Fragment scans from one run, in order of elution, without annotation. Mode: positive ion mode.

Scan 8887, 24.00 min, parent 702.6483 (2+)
strong (>30%): 105.070 384.326 385.329 401.353 402.355
medium (5-30%): 117.070 131.085 355.298 358.310 666.597

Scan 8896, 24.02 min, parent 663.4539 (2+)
strong (>30%): 100.112 381.383 439.202 495.266 551.328
medium (5-30%): 57.070 364.357 383.139 607.392 645.626

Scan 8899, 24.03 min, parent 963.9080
strong (>30%): 100.112 381.383 645.628
medium (5-30%): 364.356
weak (<5%): 117.139

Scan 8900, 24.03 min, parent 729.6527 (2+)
strong (>30%): 105.070 384.326 386.342 401.352 412.357
medium (5-30%): 117.070 131.085 355.298 385.329 429.383

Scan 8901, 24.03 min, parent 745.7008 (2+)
strong (>30%): 105.070 384.325 385.328 386.341 387.344 401.353
medium (5-30%): 131.085 355.298 402.356 665.597

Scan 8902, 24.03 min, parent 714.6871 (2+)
strong (>30%): 105.070 386.341
medium (5-30%): 122.096 384.324 385.329 403.368 414.373 415.375
weak (<5%): 131.085 401.352

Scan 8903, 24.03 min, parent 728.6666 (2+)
strong (>30%): 105.070 384.326 401.352
medium (5-30%): 117.070 131.086 145.101 355.299 367.300 386.341
weak (<5%): 172.318

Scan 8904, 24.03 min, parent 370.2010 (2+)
strong (>30%): 370.201
medium (5-30%): 84.081 325.328 328.153
weak (<5%): 70.065 86.060 107.049 198.185 199.188 352.189

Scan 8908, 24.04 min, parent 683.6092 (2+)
strong (>30%): 100.112 105.070 381.384 382.387 383.390 384.326 647.635
medium (5-30%): 131.086 365.360 401.353

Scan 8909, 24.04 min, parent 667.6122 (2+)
strong (>30%): 100.112 105.070 382.386 384.326 386.341 649.651
medium (5-30%): 381.382 383.391 384.402 385.406

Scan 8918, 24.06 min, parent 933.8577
strong (>30%): 71.174 77.452 115.353 157.625 209.928 214.670 355.589 356.582 421.479 905.253

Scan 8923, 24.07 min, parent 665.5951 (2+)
strong (>30%): 100.112 381.383 383.399 647.644
medium (5-30%): 117.138 364.357 366.372
weak (<5%): 83.085 384.325

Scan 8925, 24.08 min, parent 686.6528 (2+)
strong (>30%): 105.070 384.325 385.329 386.341 387.344
medium (5-30%): 106.073 131.085 402.356 403.368 404.370

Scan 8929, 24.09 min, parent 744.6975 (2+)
strong (>30%): 105.070 384.325 386.341 401.352
medium (5-30%): 59.061 60.081 117.070 131.086 403.367 667.613

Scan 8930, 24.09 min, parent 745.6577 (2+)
strong (>30%): 105.070 384.326 385.329 386.341 387.345 401.353
medium (5-30%): 131.085 402.354 404.371 665.596

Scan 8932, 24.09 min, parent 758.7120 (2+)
strong (>30%): 74.096 105.070 384.326 414.372
medium (5-30%): 58.065 131.086 386.341 401.351 431.399 695.641

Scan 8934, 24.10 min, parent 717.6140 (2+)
strong (>30%): 105.070 384.326 386.342 387.344 401.353 417.347
medium (5-30%): 131.086 372.325 385.329 399.338

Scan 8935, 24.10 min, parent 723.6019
strong (>30%): 723.600
weak (<5%): 59.049 59.061 81.046 120.968 284.021 456.487 456.549 495.267 697.991

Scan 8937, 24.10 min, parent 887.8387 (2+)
strong (>30%): 95.086 588.556
medium (5-30%): 69.070 81.070 83.085 97.101 109.101 121.101 265.252 606.545

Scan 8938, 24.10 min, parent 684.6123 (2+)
strong (>30%): 100.112 105.070 382.386 383.390 384.325 385.329 648.638
medium (5-30%): 131.085 401.354 402.354

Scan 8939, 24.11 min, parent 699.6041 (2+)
strong (>30%): 105.070 382.310 384.326 401.352
medium (5-30%): 117.070 122.096 131.086 399.338 400.362 417.346

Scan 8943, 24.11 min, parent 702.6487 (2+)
strong (>30%): 105.070 384.326 385.329 401.352 402.355
medium (5-30%): 117.070 131.085 355.299 356.302 358.309

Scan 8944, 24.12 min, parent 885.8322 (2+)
strong (>30%): 83.085 95.086 586.548 606.543
medium (5-30%): 69.070 81.070 97.101 109.101 121.101 585.542

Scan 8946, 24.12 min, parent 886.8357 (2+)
strong (>30%): 587.553
medium (5-30%): 69.070 81.070 83.085 95.085 97.101 109.101 586.545 606.540 607.546

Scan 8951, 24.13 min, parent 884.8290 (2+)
strong (>30%): 95.086 585.544
medium (5-30%): 69.070 81.070 83.085 109.101 121.101 265.253 584.540 603.528

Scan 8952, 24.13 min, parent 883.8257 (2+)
strong (>30%): 95.085 584.541
medium (5-30%): 69.070 81.070 83.085 97.101 109.101 583.536 606.539 610.557

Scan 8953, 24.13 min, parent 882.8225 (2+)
strong (>30%): 69.070 81.070 83.085 95.085 581.531 582.537 583.538 609.550
medium (5-30%): 97.101 109.101

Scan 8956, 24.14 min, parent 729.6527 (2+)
strong (>30%): 105.070 117.070 384.325 386.341 401.352 412.357
medium (5-30%): 131.085 355.300 385.328 429.383

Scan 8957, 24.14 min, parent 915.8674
strong (>30%): 95.085 97.101 225.930 355.021 361.826 616.578

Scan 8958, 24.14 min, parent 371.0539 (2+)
strong (>30%): 116.968 195.036
medium (5-30%): 101.060 111.044 129.054 147.065 184.856 268.950 310.997
weak (<5%): 329.007

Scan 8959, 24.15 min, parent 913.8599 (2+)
strong (>30%): 67.054 81.070 83.085 95.086 107.573 208.107 314.440 488.127 614.569 823.520

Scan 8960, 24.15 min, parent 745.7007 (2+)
strong (>30%): 105.070 384.325 387.344 401.353
medium (5-30%): 131.085 355.299 385.330 386.340 402.352 665.599

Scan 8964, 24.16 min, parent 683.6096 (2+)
strong (>30%): 100.112 105.070 381.383 382.387 383.390 384.325 401.352 647.635
medium (5-30%): 131.085 365.360

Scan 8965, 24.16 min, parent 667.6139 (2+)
strong (>30%): 100.112 105.070 382.387 383.392 384.326 384.401 386.341 649.650
medium (5-30%): 131.085 385.404

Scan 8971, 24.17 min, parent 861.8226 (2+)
strong (>30%): 81.070 83.085 85.101 95.085 562.540 580.530 588.555
medium (5-30%): 69.070 97.101 109.101

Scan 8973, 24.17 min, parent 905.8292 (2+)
strong (>30%): 95.085 606.545
medium (5-30%): 67.054 69.070 81.070 83.085 97.101 109.101 121.101 265.252

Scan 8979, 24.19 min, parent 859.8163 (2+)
strong (>30%): 71.085 81.070 83.085 95.086 560.533 580.528 586.548
medium (5-30%): 97.101 109.101 195.036

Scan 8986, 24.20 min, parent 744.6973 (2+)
strong (>30%): 105.070 384.326 386.341 401.352
medium (5-30%): 59.060 60.081 122.096 131.086 355.298 403.367

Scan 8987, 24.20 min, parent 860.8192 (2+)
strong (>30%): 71.086 81.070 83.085 95.085 109.101 561.536 577.515 581.529 587.552
medium (5-30%): 69.070

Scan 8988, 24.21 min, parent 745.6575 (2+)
strong (>30%): 105.070 384.325 385.329 386.341 387.344 401.353
medium (5-30%): 60.081 131.085 402.355 665.596

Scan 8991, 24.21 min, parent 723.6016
strong (>30%): 723.600
weak (<5%): 59.049 59.061 84.031 94.954 121.079 223.047 381.384 693.482 707.009

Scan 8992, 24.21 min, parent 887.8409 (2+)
strong (>30%): 95.085 588.556
medium (5-30%): 67.054 69.070 81.070 83.085 97.101 135.117 606.542 616.585

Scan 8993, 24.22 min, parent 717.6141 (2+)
strong (>30%): 105.070 384.326 386.341 387.345 401.352
medium (5-30%): 131.086 372.325 382.310 385.329 417.346

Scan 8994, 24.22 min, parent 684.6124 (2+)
strong (>30%): 105.070 382.386 383.390 384.326 385.329 648.635
medium (5-30%): 100.112 131.085 401.352 402.356

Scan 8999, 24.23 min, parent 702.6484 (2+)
strong (>30%): 105.070 384.326 385.329 401.352 402.355
medium (5-30%): 117.070 131.085 355.299 358.310 666.601

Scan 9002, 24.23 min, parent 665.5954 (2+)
strong (>30%): 100.112 381.383 383.399 647.644
medium (5-30%): 117.138 364.357 366.372
weak (<5%): 83.085 384.325

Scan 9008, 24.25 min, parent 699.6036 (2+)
strong (>30%): 105.070 382.310 384.325 401.353
medium (5-30%): 117.070 131.086 355.299 399.336 400.357 417.346

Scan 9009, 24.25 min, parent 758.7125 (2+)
strong (>30%): 74.096 105.070 384.325 401.352 414.373
medium (5-30%): 117.070 131.085 355.298 386.341 431.398

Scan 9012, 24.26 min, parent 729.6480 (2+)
strong (>30%): 105.070 131.085 384.326 386.341 401.353 412.357
medium (5-30%): 117.070 355.298 385.328 429.383

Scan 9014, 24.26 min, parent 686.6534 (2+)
strong (>30%): 105.070 384.326 385.329 386.341 387.345
medium (5-30%): 106.073 131.085 402.355 403.368 404.372

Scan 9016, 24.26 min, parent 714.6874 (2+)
strong (>30%): 105.070 386.341
medium (5-30%): 122.096 384.325 385.328 401.351 403.369 414.372 415.375
weak (<5%): 402.356

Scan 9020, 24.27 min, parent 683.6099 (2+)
strong (>30%): 100.112 381.383 382.387 383.389 384.326 647.635
medium (5-30%): 105.070 131.085 365.360 401.352

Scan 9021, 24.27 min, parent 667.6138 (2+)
strong (>30%): 100.112 105.070 382.386 383.394 384.326 384.402 386.341 649.651
medium (5-30%): 381.384 385.406

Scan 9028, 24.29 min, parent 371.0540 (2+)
strong (>30%): 116.968 195.036
medium (5-30%): 71.085 101.060 111.044 129.054 147.065 268.949 310.996
weak (<5%): 329.008

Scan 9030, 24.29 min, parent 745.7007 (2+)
strong (>30%): 105.070 384.326 386.341 387.345 401.353
medium (5-30%): 117.070 131.085 385.329 402.356 665.596

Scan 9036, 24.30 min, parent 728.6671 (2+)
strong (>30%): 105.070 384.325 386.341 401.351
medium (5-30%): 117.070 122.096 131.085 145.101 355.299 665.591

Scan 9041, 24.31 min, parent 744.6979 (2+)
strong (>30%): 105.070 384.326 386.341 401.352 403.368
medium (5-30%): 60.081 117.070 131.085 355.298 667.610

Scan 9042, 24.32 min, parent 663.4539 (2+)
strong (>30%): 100.112 381.384 439.203 495.266 551.328
medium (5-30%): 117.138 364.357 383.142 607.392 645.627

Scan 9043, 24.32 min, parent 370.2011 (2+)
strong (>30%): 370.201
medium (5-30%): 84.081 325.329 328.155
weak (<5%): 86.060 133.065 198.185 199.189 222.113 324.326

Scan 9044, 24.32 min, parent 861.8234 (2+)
strong (>30%): 68.184 83.085 85.101 88.929 95.086 173.286 251.778 379.021 588.553 786.697

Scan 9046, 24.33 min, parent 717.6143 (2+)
strong (>30%): 105.070 384.326 387.345 401.350
medium (5-30%): 122.096 372.326 382.311 385.328 386.341 417.347

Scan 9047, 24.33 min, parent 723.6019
strong (>30%): 723.599
weak (<5%): 59.049 59.061 77.887 80.959 121.838 192.135 224.150 469.182

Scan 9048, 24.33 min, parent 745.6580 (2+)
strong (>30%): 105.070 384.325 385.328 386.340 387.344 401.352
medium (5-30%): 131.085 355.297 402.353 665.597

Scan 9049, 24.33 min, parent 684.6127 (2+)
strong (>30%): 105.070 382.387 383.389 384.325 385.329 402.355 648.636
medium (5-30%): 100.112 117.070 386.341

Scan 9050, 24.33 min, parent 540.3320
strong (>30%): 59.049 291.198 445.902 448.702

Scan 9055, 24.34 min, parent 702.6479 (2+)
strong (>30%): 105.070 384.326 385.329 401.352 402.355
medium (5-30%): 117.070 131.085 356.303 358.310 666.599

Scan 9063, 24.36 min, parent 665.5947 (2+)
strong (>30%): 100.112 381.383 383.399 647.644
medium (5-30%): 117.138 364.357 366.372
weak (<5%): 83.085 384.326

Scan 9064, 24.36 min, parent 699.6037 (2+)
strong (>30%): 105.070 382.310 384.325 401.352
medium (5-30%): 117.070 122.096 131.086 399.339 400.358 663.579

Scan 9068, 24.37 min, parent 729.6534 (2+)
strong (>30%): 105.070 131.085 384.326 401.352 412.357
medium (5-30%): 117.070 355.298 385.329 386.342 429.384

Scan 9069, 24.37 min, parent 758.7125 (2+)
strong (>30%): 74.096 105.070 384.325 401.351 414.373
medium (5-30%): 58.065 131.085 355.300 386.340 431.399

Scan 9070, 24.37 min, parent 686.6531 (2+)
strong (>30%): 105.070 384.326 385.329 386.341 387.345
medium (5-30%): 106.073 131.085 402.355 403.368 404.370

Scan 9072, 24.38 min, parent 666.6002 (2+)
strong (>30%): 100.112 381.384 382.386 383.399 384.402 648.648
medium (5-30%): 101.115 117.138 365.360 367.376

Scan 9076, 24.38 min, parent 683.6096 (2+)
strong (>30%): 100.112 105.070 381.384 382.387 383.390 384.326 401.353 647.635
medium (5-30%): 131.085 365.361

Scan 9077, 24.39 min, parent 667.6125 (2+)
strong (>30%): 100.112 105.070 382.387 383.393 384.326 384.403 386.341 649.652
medium (5-30%): 131.086 385.405

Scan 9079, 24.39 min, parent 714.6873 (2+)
strong (>30%): 105.070 386.341
medium (5-30%): 122.096 131.085 369.351 384.326 385.329 403.370 414.373 415.375

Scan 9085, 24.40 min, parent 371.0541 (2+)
strong (>30%): 116.968 195.036
medium (5-30%): 101.059 111.044 129.054 147.065 268.949
weak (<5%): 57.070 71.086 310.995

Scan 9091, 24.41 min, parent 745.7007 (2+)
strong (>30%): 105.070 384.326 385.328 386.341 387.344 401.353
medium (5-30%): 131.085 355.299 402.356 665.600

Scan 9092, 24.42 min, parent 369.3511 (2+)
strong (>30%): 95.085 109.101 135.117 147.117 161.132 198.185 324.326 369.350
medium (5-30%): 81.070 83.085

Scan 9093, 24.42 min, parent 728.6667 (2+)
strong (>30%): 105.070 384.325 386.341 401.353
medium (5-30%): 117.070 131.085 355.298 367.298 647.630 665.599

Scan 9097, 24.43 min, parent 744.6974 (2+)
strong (>30%): 105.070 384.326 386.341 401.353
medium (5-30%): 59.060 60.081 122.097 131.086 355.298 403.368

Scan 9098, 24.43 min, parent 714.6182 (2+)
strong (>30%): 105.070 369.351 386.341
medium (5-30%): 95.086 147.117 161.132 384.326 403.368 414.373 415.375

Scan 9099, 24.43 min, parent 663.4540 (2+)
strong (>30%): 100.112 381.383 439.203 495.266 551.329
medium (5-30%): 57.070 364.357 383.139 607.389 645.626

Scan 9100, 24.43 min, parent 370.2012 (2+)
strong (>30%): 370.201
medium (5-30%): 84.081 147.117 325.329 328.155
weak (<5%): 81.070 109.101 135.117 161.132 199.189

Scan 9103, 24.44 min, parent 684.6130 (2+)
strong (>30%): 105.070 131.086 382.387 383.389 384.326 385.329 401.353 402.354 648.640
medium (5-30%): 100.112

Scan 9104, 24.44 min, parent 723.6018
strong (>30%): 723.600
weak (<5%): 59.049 59.061 98.069 262.019 322.376 441.767 495.272 603.543

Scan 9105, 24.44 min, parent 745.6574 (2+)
strong (>30%): 105.070 384.326 385.330 386.342 387.345 401.353
medium (5-30%): 131.086 355.298 402.355 665.594

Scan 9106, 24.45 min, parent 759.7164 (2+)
strong (>30%): 59.061 74.096
medium (5-30%): 105.070 384.326 385.328 401.355 402.355 414.374 415.376 432.402

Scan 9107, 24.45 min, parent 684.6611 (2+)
strong (>30%): 100.112 105.070 382.387 383.390 384.326 385.329 402.356 648.637
medium (5-30%): 131.085 401.353

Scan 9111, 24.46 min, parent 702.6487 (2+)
strong (>30%): 105.070 384.326 385.329 401.352 402.355
medium (5-30%): 117.070 131.085 145.101 356.302 358.310

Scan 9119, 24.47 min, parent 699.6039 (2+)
strong (>30%): 105.070 384.326 399.337 401.351
medium (5-30%): 117.070 122.096 131.085 382.309 400.356 417.347

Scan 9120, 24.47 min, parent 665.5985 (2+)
strong (>30%): 100.112 381.383 383.399 647.644
medium (5-30%): 117.138 364.356 366.372
weak (<5%): 83.085

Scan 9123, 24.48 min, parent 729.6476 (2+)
strong (>30%): 105.070 117.070 131.086 384.326 386.342 401.352 412.357 429.384
medium (5-30%): 385.329 402.356

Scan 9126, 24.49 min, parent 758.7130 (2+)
strong (>30%): 74.096 105.070 384.326 401.354 414.372
medium (5-30%): 58.065 117.070 131.085 386.340 431.399

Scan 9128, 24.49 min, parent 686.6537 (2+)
strong (>30%): 105.070 384.325 385.329 386.341 387.345
medium (5-30%): 106.073 117.070 131.085 402.356 404.371

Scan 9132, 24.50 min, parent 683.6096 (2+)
strong (>30%): 100.112 381.383 382.387 383.390 384.326 401.352 647.635
medium (5-30%): 105.070 131.085 365.360

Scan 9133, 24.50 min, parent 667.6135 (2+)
strong (>30%): 100.112 105.070 383.392 384.326 384.402 386.341 649.650
medium (5-30%): 131.085 382.386 385.405

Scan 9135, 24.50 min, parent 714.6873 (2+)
strong (>30%): 105.070 386.341
medium (5-30%): 147.116 161.132 369.352 384.326 385.328 403.367 414.371 415.375

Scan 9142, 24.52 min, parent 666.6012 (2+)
strong (>30%): 100.112 381.383 382.386 383.399 384.402 648.647
medium (5-30%): 101.115 117.139 365.360 367.375

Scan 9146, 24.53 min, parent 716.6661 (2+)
strong (>30%): 105.070 384.326 386.341 401.352
medium (5-30%): 117.070 131.085 355.298 358.310 403.368 667.608

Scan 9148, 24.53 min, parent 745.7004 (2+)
strong (>30%): 105.070 384.325 385.329 386.341 387.344 401.352
medium (5-30%): 117.070 131.085 402.356 665.602

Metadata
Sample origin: Homo sapiens
Acquired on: Thermo Q Exactive Orbitrap
Run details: material: lung cancer cells; genotype: wild type; method: reversed phase C30, positive mode; strain: A549; time: 24 hours; sample source: A549 cell line
Data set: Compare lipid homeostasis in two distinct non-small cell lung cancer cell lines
